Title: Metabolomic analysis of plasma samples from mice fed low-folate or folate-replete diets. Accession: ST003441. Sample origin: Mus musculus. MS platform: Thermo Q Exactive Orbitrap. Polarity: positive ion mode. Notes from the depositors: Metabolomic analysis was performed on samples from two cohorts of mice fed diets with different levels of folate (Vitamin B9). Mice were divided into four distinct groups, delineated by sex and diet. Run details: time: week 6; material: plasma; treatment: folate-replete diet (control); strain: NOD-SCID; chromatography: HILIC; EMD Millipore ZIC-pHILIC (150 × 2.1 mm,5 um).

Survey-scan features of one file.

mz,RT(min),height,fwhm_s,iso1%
202.107,2.18,3.8e5,6,-
185.165,2.18,3.2e5,15,-
128.107,2.18,2.8e5,46,-
74.060,2.18,2.7e5,8,-
101.060,2.20,1.1e6,89,-
310.201,2.20,1.0e6,6,-
226.144,2.20,8.9e5,5,-
200.092,2.20,6.8e5,9,-
172.097,2.20,6.8e5,29,-
118.065,2.20,6.2e5,14,-
224.056,2.20,5.3e5,19,-
416.111,2.20,5.2e5,8,-
158.081,2.20,4.4e5,8,-
290.232,2.20,4.3e5,7,-
800.613,2.20,4.2e5,27,-
286.201,2.20,4.1e5,6,-
242.175,2.20,3.9e5,6,-
91.970,2.20,3.8e5,18,-
189.113,2.22,7.0e5,9,-
84.508,2.22,6.5e5,32,-
91.971,2.22,6.0e5,14,-
176.092,2.22,6.0e5,13,-
238.199,2.22,3.7e5,10,-
92.639,2.22,3.7e5,6,-
158.118,2.22,3.2e5,9,-
92.044,2.22,2.9e5,7,-
92.602,2.22,2.6e5,6,-
240.115,2.24,9.6e5,20,-
178.123,2.24,5.3e5,40,-
84.044,2.24,5.1e5,8,-
181.079,2.26,9.4e5,13,-
226.099,2.26,7.9e5,18,-
386.136,2.26,6.6e5,19,-
804.550,2.26,4.9e5,22,-
621.313,2.26,4.6e5,9,-
87.175,2.26,3.7e5,7,-
228.096,2.26,3.1e5,18,-
150.027,2.26,3.1e5,12,-
92.008,2.28,7.6e5,18,-
433.331,2.28,4.1e5,206,-
